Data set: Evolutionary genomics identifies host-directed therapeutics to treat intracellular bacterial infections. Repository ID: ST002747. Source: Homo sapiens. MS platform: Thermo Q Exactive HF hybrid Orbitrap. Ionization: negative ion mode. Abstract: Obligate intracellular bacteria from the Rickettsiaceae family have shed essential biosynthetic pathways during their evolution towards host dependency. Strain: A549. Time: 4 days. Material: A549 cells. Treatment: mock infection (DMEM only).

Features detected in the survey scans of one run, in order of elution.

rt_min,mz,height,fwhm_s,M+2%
5.93,239.0593,2.2e5,4,-
5.94,696.3001,7.3e5,5,-
5.94,770.5697,1.1e6,7,-
5.94,926.6119,1.9e5,7,-
5.95,790.5961,1.4e6,4,-
5.95,894.6257,8.5e5,6,-
5.95,776.5490,7.4e5,13,-
5.95,1274.0413,5.4e5,4,-
5.95,880.6088,5.1e5,6,-
5.95,1527.1188,5.0e5,5,-
5.95,223.0279,3.2e5,3,-
5.95,693.3001,3.0e5,4,-
5.96,1304.0519,1.0e6,4,-
5.96,573.4859,8.3e5,6,-
5.96,407.3895,3.7e5,6,-
5.96,1306.0579,3.3e5,4,-
5.96,654.5374,2.2e5,4,-
5.96,1312.0579,3.8e5,4,-
5.96,836.4207,3.5e5,7,-
5.96,697.3017,2.9e5,3,-
5.96,794.5652,2.1e5,4,-
5.97,581.5169,1.2e6,5,-
5.97,1534.1231,9.1e5,4,62
5.97,621.5432,3.7e5,5,-
5.97,597.4740,3.4e5,5,-
5.97,625.5170,3.4e5,6,-
5.97,822.4043,3.2e5,7,-
5.97,1229.0226,2.3e5,3,-
5.98,803.6029,9.6e5,6,-
5.98,1305.0549,8.0e5,5,-
5.98,920.6389,2.4e5,4,-
5.99,815.6024,9.0e5,7,24
5.99,301.7884,8.6e5,2,-
5.99,566.5159,6.4e5,4,-
5.99,1552.1308,5.6e5,6,-
5.99,692.5151,4.8e5,5,-
5.99,837.4211,2.7e5,6,-
5.99,745.5590,2.4e5,3,-
5.99,906.6242,2.1e5,4,-
5.99,808.5989,2.7e5,4,-
